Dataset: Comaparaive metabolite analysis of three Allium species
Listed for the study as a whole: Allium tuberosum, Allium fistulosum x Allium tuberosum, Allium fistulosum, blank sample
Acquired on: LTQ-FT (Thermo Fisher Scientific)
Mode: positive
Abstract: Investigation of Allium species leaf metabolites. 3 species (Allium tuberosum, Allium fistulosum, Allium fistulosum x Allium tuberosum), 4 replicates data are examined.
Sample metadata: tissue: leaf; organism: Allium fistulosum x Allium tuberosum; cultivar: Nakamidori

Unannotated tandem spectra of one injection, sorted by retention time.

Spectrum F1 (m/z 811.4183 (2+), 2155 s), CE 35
308.1808:3 666.0601:12 680.0663:47 680.8958:8 681.5237:3 722.6334:14 723.6420:3 727.7594:3 736.5938:100 737.3813:15 738.0239:4 788.0903:16 788.9229:3 793.2664:5 801.8486:6 1065.4926:7 1066.4890:5 1164.5806:15 1165.5636:11 1166.6088:3 1221.5470:5 1222.6047:4

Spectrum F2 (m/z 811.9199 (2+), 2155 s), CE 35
666.2095:8 666.9703:4 680.2443:40 681.1065:16 722.8541:10 723.4722:3 728.4680:3 736.9570:100 737.9424:8 788.4304:13 789.0893:6 793.7114:8 802.3043:7 995.5045:3 1065.5217:3 1066.5571:7 1164.5399:5 1165.5522:14 1166.5608:4 1221.5891:2 1222.5510:5 1223.5754:3

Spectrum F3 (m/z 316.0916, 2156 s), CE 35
152.0561:6 154.1918:6 159.1596:9 188.0322:5 220.1082:8 227.2424:8 228.0296:5 261.0705:51 262.1398:11 270.2203:6 272.0407:24 273.0184:25 274.2908:12 276.3344:9 279.0317:8 287.1328:12 294.2317:9 295.2322:10 297.3696:45 298.3648:100 307.0072:21 311.8370:9

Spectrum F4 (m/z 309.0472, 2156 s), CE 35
175.1556:5 176.1205:4 202.0954:9 203.1024:26 209.0014:9 210.1217:10 224.0713:2 239.1245:2 244.9716:86 246.1764:15 264.8211:3 265.9056:6 266.9980:39 268.1659:4 280.2099:16 281.0377:100 282.1717:4 283.1039:2 290.3010:4 291.2560:4

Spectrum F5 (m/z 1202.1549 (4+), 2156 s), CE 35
627.3805:7 1021.9404:10 1040.1951:10 1133.5143:7 1140.5654:9 1142.9921:8 1180.5251:13 1183.6791:8 1245.9875:9 1249.6196:8 1255.0060:50 1349.6488:16 1376.9285:12 1387.3666:21 1416.1973:41 1436.1979:8 1452.9370:14 1465.4779:100 1560.7552:8 1561.3937:8 1747.7897:14 1933.1400:8

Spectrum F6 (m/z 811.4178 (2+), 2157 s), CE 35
308.1431:3 666.0944:11 680.0468:51 681.0017:8 722.3623:7 723.0286:6 727.5510:3 736.5570:100 737.5151:18 787.8029:9 788.5292:13 793.6446:6 801.7628:5 802.5699:3 994.4969:4 1065.4670:7 1066.5525:4 1164.5105:16 1165.5394:9 1166.5140:3 1221.5758:6 1222.5461:4

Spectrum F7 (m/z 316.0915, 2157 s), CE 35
148.1345:3 190.1022:4 222.0872:4 234.8367:4 238.1786:3 242.2835:12 244.2599:4 248.1470:4 250.3042:11 261.1037:8 270.1263:8 273.0027:3 275.3130:6 278.9701:7 280.2815:21 288.1208:16 288.7269:3 296.9966:36 298.2857:100 300.0596:4 306.9388:6 307.8923:5

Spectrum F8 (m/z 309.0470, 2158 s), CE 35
175.0257:3 176.0189:4 181.1526:4 202.0082:10 202.9678:20 209.0815:7 209.9705:9 239.0711:4 244.1103:12 245.0477:91 246.1277:17 251.2278:2 265.0176:3 265.9701:10 266.9615:40 268.1428:5 280.2199:17 281.0272:100 282.1803:5 291.1201:10

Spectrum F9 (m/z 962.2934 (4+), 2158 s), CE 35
360.0582:7 472.9432:15 572.1199:15 735.1588:7 746.0124:6 817.2670:15 836.1209:8 846.2896:11 879.3964:49 917.2075:40 941.7522:11 1003.8544:31 1037.4921:32 1085.8511:7 1091.9264:100 1096.2047:11 1118.3699:11 1119.2122:7 1124.9526:88 1162.5731:16 1209.1355:14 1308.3018:9

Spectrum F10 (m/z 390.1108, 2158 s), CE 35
165.0251:17 268.1072:9 277.2410:8 297.1329:20 299.1786:11 304.8005:8 307.9689:100 310.1869:8 322.0724:22 331.2200:18 343.0827:8 344.0174:28 345.9816:18 347.2130:14 360.1518:13 371.1609:46 372.0553:74 374.9875:40 375.7932:12 378.7565:11 381.0787:22 387.2159:19

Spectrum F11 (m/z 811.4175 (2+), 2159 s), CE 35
308.2115:3 666.1341:13 680.0339:50 681.0514:10 722.6334:14 727.7629:4 736.6099:100 737.5121:24 787.8741:10 788.5949:12 793.1689:7 794.0781:5 801.5081:3 802.1316:3 994.5572:4 1065.4485:8 1066.4491:5 1164.5320:16 1165.5741:9 1166.5753:4 1221.6144:6 1222.6219:6

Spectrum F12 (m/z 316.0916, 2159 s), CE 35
172.1069:9 191.2303:12 207.1210:9 229.1000:8 238.0085:12 250.2513:40 255.1733:22 256.1355:11 261.0831:100 270.3091:15 271.0548:9 273.2146:32 275.1063:11 276.0898:8 278.9361:33 283.2034:37 286.0226:24 287.2045:40 297.1109:68 297.7841:32 301.2252:44 306.2971:28

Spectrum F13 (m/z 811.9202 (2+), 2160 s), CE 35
666.2719:8 666.9064:3 680.4484:43 681.4509:5 722.7800:9 723.5828:5 728.1733:5 736.9605:100 738.0132:6 788.5712:15 789.4194:2 793.3006:3 794.0425:5 801.9841:3 802.6152:6 995.4822:3 1065.5615:3 1066.5483:5 1164.5300:5 1165.5549:12 1166.5981:5 1222.6348:5

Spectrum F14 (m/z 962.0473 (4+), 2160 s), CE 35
360.0913:10 473.0704:17 572.1473:19 846.3934:25 876.5844:17 879.2407:52 905.0072:9 917.0643:39 1003.6408:33 1037.3274:26 1040.5674:12 1085.7427:12 1091.6787:100 1094.5605:11 1095.9470:17 1118.2257:18 1124.7301:89 1162.3110:24 1209.1361:22 1255.0278:9 1268.9619:15 1318.5504:9

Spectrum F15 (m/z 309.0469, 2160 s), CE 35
174.9400:6 176.0408:5 181.0827:3 201.9955:13 203.0504:18 209.0602:9 210.1263:9 224.0392:2 239.1173:3 244.1801:11 245.0873:85 246.1601:17 265.9321:10 267.0040:40 268.0149:6 279.9086:8 280.9878:100 282.0289:4 291.1769:7

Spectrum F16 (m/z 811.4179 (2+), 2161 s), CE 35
665.8282:6 666.5307:8 679.8085:25 680.5031:29 722.6210:12 723.4448:4 727.9845:3 736.6113:100 737.5712:16 787.8754:10 788.5740:10 793.0972:6 794.0784:6 801.7333:5 994.4617:4 1065.4945:8 1066.5868:3 1164.5569:17 1165.5303:10 1166.5686:3 1221.5491:7 1222.6587:5

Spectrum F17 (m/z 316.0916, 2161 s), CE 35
115.9878:4 162.2000:4 177.2131:7 228.1677:8 238.0503:12 250.1121:8 251.1944:4 254.1915:6 259.0992:4 260.9676:11 263.2625:5 264.9253:6 270.1525:4 272.2392:5 273.2303:15 274.2700:3 287.7997:11 296.1833:4 297.2151:19 298.3363:100 307.0121:5 309.0940:3

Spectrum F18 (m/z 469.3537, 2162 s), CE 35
257.7507:7 353.0252:8 354.7048:17 355.4146:11 371.0416:7 378.2656:8 379.2881:11 382.1923:7 388.2112:7 388.8234:8 395.1091:10 409.0390:8 424.9954:100 426.1414:50 427.8693:34 437.2359:10 443.9442:10 451.1755:32 453.0215:77 454.0981:42 455.0868:14 460.2000:14

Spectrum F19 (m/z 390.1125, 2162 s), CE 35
164.9125:10 251.2705:7 263.2688:7 266.7301:9 297.3281:8 298.1124:12 300.1868:13 308.0452:100 331.3286:8 333.8633:12 343.4049:20 344.2246:41 347.1940:6 348.2100:7 348.9285:26 363.2767:12 369.1903:7 372.3230:43 373.8177:20 374.9388:13 376.3040:11 377.8248:9

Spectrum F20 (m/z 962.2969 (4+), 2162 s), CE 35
360.0329:10 473.1299:14 572.1207:13 817.6920:8 834.7235:7 835.9705:8 846.2907:25 879.4625:41 917.0856:39 1003.8049:18 1037.3818:21 1086.0863:10 1091.8319:100 1096.2981:7 1118.4301:20 1124.8232:74 1126.0175:8 1162.5098:16 1209.2080:14 1268.9832:8 1308.3137:11 1318.4718:8

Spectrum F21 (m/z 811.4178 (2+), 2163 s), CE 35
665.7498:10 666.4413:8 679.7832:43 680.5134:44 722.6324:20 723.4947:5 727.6462:5 728.4120:5 736.3674:100 737.1599:95 787.8578:14 788.5085:21 793.3425:8 794.1393:8 801.7664:11 994.3641:5 1065.5259:14 1066.5095:6 1164.5464:26 1165.5308:18 1221.5732:9 1222.6000:7

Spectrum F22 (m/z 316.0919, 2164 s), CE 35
114.0887:4 184.0450:5 198.9294:3 222.2233:4 239.1534:4 242.2872:29 251.0737:3 256.2566:4 257.3003:4 260.9774:20 268.9092:9 269.8654:4 272.1609:6 273.2798:14 285.3100:7 287.2771:4 288.2741:9 295.8018:5 297.0422:22 298.2949:100 300.0518:4 308.0760:7

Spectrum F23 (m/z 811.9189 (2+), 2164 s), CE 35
666.2385:13 667.0493:4 679.8988:11 680.6514:54 722.9960:15 727.7952:3 728.6055:3 736.8557:100 737.5556:30 788.5521:21 793.7120:9 794.5645:3 802.5352:4 995.4442:3 1065.4902:4 1066.4436:8 1164.6211:9 1165.5962:17 1166.6079:7 1221.6503:3 1222.5914:7 1223.5372:4

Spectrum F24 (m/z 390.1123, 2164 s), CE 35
280.0833:9 285.0336:9 298.0176:16 307.9775:100 309.3156:11 317.1197:11 321.7749:14 329.8430:10 344.1808:23 346.1864:24 347.1742:17 348.2764:19 349.1603:17 353.7324:9 363.2369:13 367.8210:11 371.6565:43 372.3037:60 373.4558:19 375.0648:13 380.9599:11 381.6859:12

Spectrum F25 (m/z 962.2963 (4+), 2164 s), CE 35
360.1081:9 472.9884:12 572.0060:16 817.2975:11 836.1891:7 846.2511:25 879.4316:38 916.9871:31 1003.7290:20 1037.4926:21 1086.0526:10 1091.8252:100 1092.6965:6 1096.2515:15 1118.3430:10 1119.0339:12 1124.8771:72 1126.2808:6 1162.5903:22 1209.1617:13 1308.4421:9 1309.4130:6

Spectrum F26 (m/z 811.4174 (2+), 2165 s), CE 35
456.2967:2 665.8333:7 666.4833:9 679.8130:25 680.4203:23 681.1038:9 722.6304:10 728.0215:4 736.6320:100 737.5217:15 787.8632:9 788.6081:13 793.6637:7 801.7230:5 994.4880:4 1065.4810:5 1066.6093:4 1164.5831:14 1165.5465:10 1166.5325:4 1221.5691:6 1222.5271:4

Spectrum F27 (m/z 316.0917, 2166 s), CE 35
173.9989:7 202.2134:7 209.9877:10 240.0504:15 242.1620:63 243.0739:10 250.2981:44 257.1343:7 260.8911:100 265.9407:7 268.3227:7 269.2060:20 270.2939:17 271.9618:6 273.1725:28 280.2840:77 284.2108:9 286.7335:8 288.1842:38 296.8557:11 297.7003:74 307.9942:8

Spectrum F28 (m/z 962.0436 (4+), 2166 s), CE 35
360.0400:8 473.1168:21 572.0733:17 735.2230:11 817.2603:19 846.3707:43 879.3527:47 904.9354:10 917.1223:43 941.6990:12 1003.8983:54 1037.4265:37 1040.6909:9 1085.7078:10 1091.3193:22 1091.9199:100 1096.1748:23 1118.8300:20 1124.8193:99 1162.6302:21 1209.2311:11 1308.1849:8

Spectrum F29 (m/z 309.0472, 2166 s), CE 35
174.9007:4 176.1128:6 181.1578:3 201.9753:9 203.0882:16 208.9799:7 210.0356:7 224.1196:2 244.1396:7 245.0349:72 246.1108:12 266.0803:9 266.9792:35 267.9949:5 280.0410:8 280.9774:100 281.9909:4 291.1884:6 299.8864:2

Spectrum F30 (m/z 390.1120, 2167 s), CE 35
308.0088:100 322.0338:23 324.8478:12 326.9047:11 330.8953:12 333.0990:12 334.2141:10 342.0827:15 344.2133:29 346.1800:12 348.7184:14 360.0878:10 362.1809:31 363.8001:17 369.2209:11 371.3484:43 372.2521:55 374.1833:20 375.3293:14 376.1753:12 380.8866:15 390.1089:14

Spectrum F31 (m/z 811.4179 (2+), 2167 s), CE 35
665.8361:10 666.5491:8 679.8123:43 680.5167:43 722.5710:16 723.5754:5 727.6497:7 736.3226:82 737.0750:100 787.8132:16 788.6165:17 793.2487:10 794.0307:6 801.8576:7 994.4271:6 1065.5186:11 1066.5530:5 1164.5740:24 1165.5732:17 1166.5857:7 1221.5356:8 1222.5514:6

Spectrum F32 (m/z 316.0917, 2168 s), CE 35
122.0772:3 187.2275:2 206.9829:3 212.2035:16 243.2032:2 251.9698:5 261.0604:16 273.0909:8 274.2445:14 274.9253:6 279.0486:5 280.2706:24 285.2722:3 287.3375:7 288.2556:13 288.9847:3 292.3363:2 297.7371:37 298.3661:100 299.0537:4 299.7944:2 313.0022:5

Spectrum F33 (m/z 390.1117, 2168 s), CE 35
159.1326:9 172.8686:9 236.1971:8 283.0715:10 297.2869:17 298.7237:10 308.0906:100 322.1433:20 325.8140:13 341.1440:12 346.0770:9 346.9506:9 348.2996:9 348.9813:36 354.1908:10 362.0969:15 371.9333:70 372.7993:57 374.3394:19 375.1187:17 375.9214:8 386.7885:8

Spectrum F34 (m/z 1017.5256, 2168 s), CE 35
355.0953:21 522.3571:97 675.6707:66 855.4735:54 982.2834:100 998.5835:62

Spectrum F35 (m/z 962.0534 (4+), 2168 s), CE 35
360.0601:10 473.1868:9 572.1377:11 817.2763:15 834.4358:6 836.1236:7 846.3587:14 879.3262:53 917.0989:31 941.6201:4 1003.7568:21 1037.3643:19 1085.9265:9 1091.8652:100 1096.0789:12 1118.3987:9 1124.8455:56 1162.6283:15 1209.3025:14 1269.0933:7 1308.2124:4 1318.3689:5

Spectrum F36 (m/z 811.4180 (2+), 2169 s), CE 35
308.2184:3 666.1536:12 680.1031:43 680.9385:8 722.3712:6 723.0757:7 727.6480:3 728.5211:2 736.5618:100 737.4934:18 787.8881:9 788.5504:9 793.2881:6 794.1487:4 802.0218:3 1065.4869:7 1066.5901:4 1164.5649:15 1165.5437:11 1166.6782:3 1221.5767:5 1222.4952:4

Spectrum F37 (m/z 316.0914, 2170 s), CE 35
120.0342:6 176.1496:5 182.0788:7 183.1979:7 198.8964:9 210.1174:6 212.2365:19 217.0524:7 224.2821:6 237.9709:9 245.1981:5 261.0786:80 270.1856:20 272.0735:10 273.2858:46 280.2282:100 280.9432:18 283.2762:5 288.2186:33 291.2570:6 300.1780:11 307.8857:33

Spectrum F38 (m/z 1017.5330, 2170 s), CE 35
484.1658:12 811.4700:15 877.5443:3 878.7191:43 971.5936:3 988.7788:100 998.3223:8 999.2863:7

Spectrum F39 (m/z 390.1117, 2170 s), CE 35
164.1096:9 232.1646:6 251.2428:9 263.1859:7 266.2560:11 290.2498:6 307.9931:100 314.3555:6 322.2236:16 326.8474:8 330.3525:17 333.9774:10 334.9890:8 344.1322:20 350.8087:7 362.2281:12 370.1946:9 371.3048:19 372.3747:51 375.3297:18 376.4248:9 381.0654:20

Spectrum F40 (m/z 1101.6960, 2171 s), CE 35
339.2076:11 391.3709:5 485.2836:27 486.2913:22 487.3202:7 504.1543:6 505.3212:6 607.1947:6 608.3324:13 647.3300:30 648.3381:23 665.2367:86 666.2450:100 746.3289:5 892.3605:14 893.3442:6 971.4908:5 989.6156:6 1043.4155:6 1044.4637:31 1083.5735:12 1084.6465:42

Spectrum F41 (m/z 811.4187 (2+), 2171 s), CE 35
666.0632:13 679.7833:27 680.5190:26 681.4066:3 722.7243:11 723.5367:2 728.0240:3 736.5577:100 737.4957:19 787.8531:11 788.7262:12 793.1232:8 794.1238:3 802.0266:2 994.4943:4 1065.4666:7 1066.4800:4 1164.5531:15 1165.5190:11 1166.5499:3 1221.6364:7 1222.5638:4

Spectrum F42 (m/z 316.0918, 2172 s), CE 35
133.1189:6 150.8919:7 177.1338:7 200.8846:8 226.0755:6 232.9597:6 241.1997:8 250.0214:18 255.2053:8 260.9877:62 273.1831:28 275.0891:5 280.2559:38 283.2351:9 284.2954:10 286.2021:9 287.2798:15 294.3393:11 295.3165:23 298.3509:100 300.0986:7 300.8104:5

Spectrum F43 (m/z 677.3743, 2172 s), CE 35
422.1151:26 462.9984:12 466.3699:11 500.8824:10 505.5328:17 511.0026:16 513.5527:13 515.3182:10 523.5786:14 525.1772:10 529.8751:9 535.5671:18 543.2561:37 554.7216:10 558.9319:60 560.0515:15 561.6475:13 563.3192:32 573.3620:12 578.0362:10 659.2335:100 662.8752:46

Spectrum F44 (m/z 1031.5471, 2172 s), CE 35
460.7747:21 504.2271:19 516.8937:29 600.7856:24 619.5265:6 687.3746:7 707.2784:6 721.4518:65 722.2422:34 814.8032:7 850.9131:25 851.7054:25 868.2289:100 869.5093:31 876.5436:21 884.2612:33 952.4620:19 967.5758:46 976.5059:15 986.9983:30 1003.0326:32 1016.7483:22

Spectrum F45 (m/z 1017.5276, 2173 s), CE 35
358.3341:8 530.5145:13 569.3291:21 692.5165:13 736.5394:10 738.1954:6 829.4557:44 854.7445:45 855.4757:12 922.6409:33 962.3312:43 983.0918:33 988.8480:100 989.9497:33

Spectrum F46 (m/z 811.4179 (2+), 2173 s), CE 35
308.1397:3 666.0597:12 679.7759:28 680.4926:25 681.4618:3 722.5816:13 727.7610:5 736.5789:100 737.4793:18 787.7879:13 788.6210:13 793.2170:7 793.9849:7 801.6709:7 994.4970:3 1065.5686:7 1066.5623:3 1164.5964:13 1165.5647:9 1166.5502:4 1221.4817:6 1222.5820:6

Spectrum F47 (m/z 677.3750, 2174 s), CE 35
353.2911:26 366.3170:15 369.1271:16 391.3979:15 434.4666:33 461.2111:19 497.5613:25 506.4734:20 514.1433:16 533.3107:25 534.9930:14 550.6749:21 556.9181:13 559.1446:76 572.3086:50 605.2070:17 631.1360:41 632.0206:38 659.2122:100 659.9664:35 661.3817:16 663.2386:59

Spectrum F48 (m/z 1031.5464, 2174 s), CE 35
487.6890:7 535.3680:14 660.0798:40 667.6406:17 689.4279:68 722.2999:33 776.2708:9 808.1801:16 832.5492:13 869.3708:100 870.6149:31 897.6981:13 909.6163:12 939.5079:41 967.5503:52 974.0685:11 985.3059:19 994.3090:39 996.8772:52 1006.2150:48 1013.2517:63 1015.9747:49

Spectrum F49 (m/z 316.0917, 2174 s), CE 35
93.0767:9 141.1833:12 149.9408:9 162.1446:8 177.2126:8 212.1543:18 219.1830:9 231.8082:10 238.0143:12 242.2456:14 250.3080:11 252.1255:12 260.9774:82 273.1411:27 276.2594:9 280.2074:34 288.1006:37 297.2507:49 298.3368:100 299.9719:12 301.0712:11 308.2509:13

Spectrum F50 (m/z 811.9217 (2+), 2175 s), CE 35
666.1740:12 666.9210:4 680.2943:49 681.0562:22 722.8456:14 723.5867:6 728.1365:7 736.7289:100 737.5100:45 788.5713:26 789.4525:4 793.7337:11 794.4544:5 802.2385:10 995.5860:4 1065.4528:5 1066.4753:8 1164.5814:9 1165.5464:19 1166.6158:6 1222.5894:9 1223.6230:4

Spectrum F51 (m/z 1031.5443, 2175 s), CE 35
350.2220:60 574.6733:34 664.1212:52 691.0396:41 702.8479:15 706.5834:38 721.6973:16 722.4161:53 825.8932:71 869.4601:100 967.4143:43 976.1013:26 1012.7600:27 1013.5576:42

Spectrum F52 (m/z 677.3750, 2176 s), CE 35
335.0869:18 353.4022:16 429.4075:14 442.9008:26 465.3461:31 497.2023:47 515.3969:13 519.9307:14 535.2906:98 536.6400:50 559.0812:100 584.3978:35 596.2184:16 604.7680:16 631.0574:23 634.7973:17 655.2067:13 659.2181:76 660.3304:31 662.3890:42 663.2861:55 665.2083:14

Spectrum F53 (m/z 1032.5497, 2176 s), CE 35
348.2539:18 648.3696:43 697.3572:22 723.4940:11 730.3085:14 788.0156:16 791.1686:44 852.8281:33 870.1256:100 884.4102:26 948.8417:17 954.5106:24 960.3469:11 977.3530:69 1000.1499:16 1004.5974:31 1014.8235:21

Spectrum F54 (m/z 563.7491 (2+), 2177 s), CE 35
325.0117:9 342.2703:10 457.8205:9 462.0583:19 462.7432:14 471.5662:24 475.1813:9 476.1656:28 509.2827:18 531.0933:19 532.3674:13 533.2416:8 534.2131:100 535.0278:22 536.7342:18 542.0121:13 542.9313:41 545.5046:16 546.7996:16 552.5166:25 554.0773:14 706.9670:10

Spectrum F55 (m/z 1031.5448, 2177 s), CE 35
542.6595:47 641.3471:37 643.3729:81 649.2246:26 721.3279:24 722.1467:55 722.7552:72 735.3054:97 790.6111:71 791.4207:89 796.1644:43 851.4406:24 868.9167:100 884.4453:55 899.2241:42 942.4216:17 944.9692:46 953.3975:23 967.4763:58 978.6514:47 995.4580:19 1003.3799:38

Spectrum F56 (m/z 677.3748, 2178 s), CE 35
353.2806:8 497.3291:26 515.4414:17 535.3240:7 536.4574:8 542.9409:16 550.3957:8 558.5938:72 583.0096:7 585.3239:9 588.0307:8 596.0336:14 613.1157:12 631.9473:7 634.2379:7 642.9778:8 646.2236:17 646.9744:9 650.6925:29 659.1564:100 663.2004:16 667.9183:12

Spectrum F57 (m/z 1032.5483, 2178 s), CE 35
308.1377:36 345.2716:24 518.4058:27 648.5400:32 685.5759:36 838.2836:23 852.5165:14 869.9552:51 870.6335:100 928.0183:53 953.6888:23 954.5493:58 1000.5472:18 1013.9808:56

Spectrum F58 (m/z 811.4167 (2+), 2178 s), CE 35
308.1717:6 665.8362:12 666.5556:14 680.0727:89 680.9017:11 722.6346:23 723.5136:6 727.9187:6 736.3022:100 736.9143:75 737.5230:23 788.1126:31 789.0263:9 793.5812:13 801.7267:9 994.4464:8 1065.5085:15 1066.5922:6 1164.5217:29 1165.5229:20 1221.5764:10 1222.6753:8

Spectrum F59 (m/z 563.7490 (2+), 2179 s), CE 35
341.1459:17 456.7538:19 457.8925:26 462.5067:21 465.9115:12 470.8787:17 471.7596:50 474.9971:13 476.1487:28 477.0451:15 498.9323:12 530.5682:13 531.2612:12 532.0082:21 534.0076:52 534.6539:100 535.4865:16 536.7039:47 542.8719:95 545.1044:25 547.1065:26 554.1545:25

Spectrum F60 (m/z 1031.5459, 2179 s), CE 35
410.9748:21 413.3231:14 544.2318:51 598.0250:44 704.7425:100 721.3694:39 722.4812:55 754.4969:25 763.1378:37 798.6085:39 868.9332:39 869.6876:46 887.5240:15 971.9984:36 987.7791:15 989.8242:21 1012.5398:15

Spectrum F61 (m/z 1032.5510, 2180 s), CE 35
400.2368:41 435.4838:49 705.6857:16 708.3979:14 722.1003:21 723.1305:45 748.2277:18 870.4899:100 879.8192:49 968.4412:33 969.5333:18 996.3282:27 1010.9498:18 1014.7114:79

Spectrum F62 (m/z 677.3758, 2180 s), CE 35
348.7935:6 476.0129:12 477.4081:7 497.2032:7 509.4265:10 534.4107:8 535.4282:10 548.7717:10 558.9095:100 562.7407:7 571.3664:6 592.7737:12 595.9244:8 604.5112:6 609.3955:8 632.4893:9 633.5045:12 645.1069:6 654.1053:13 658.6924:29 659.4081:39 661.1320:10

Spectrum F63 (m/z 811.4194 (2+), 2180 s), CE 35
665.8107:9 666.5046:11 680.0939:80 681.0698:18 722.6498:18 723.5298:6 727.7618:5 736.3069:85 737.0114:100 737.9363:8 788.0891:30 789.1089:10 792.8309:6 793.5914:10 801.6821:7 994.4832:5 1065.5045:10 1066.4797:7 1164.5016:23 1165.5317:16 1221.6531:7 1222.6960:8
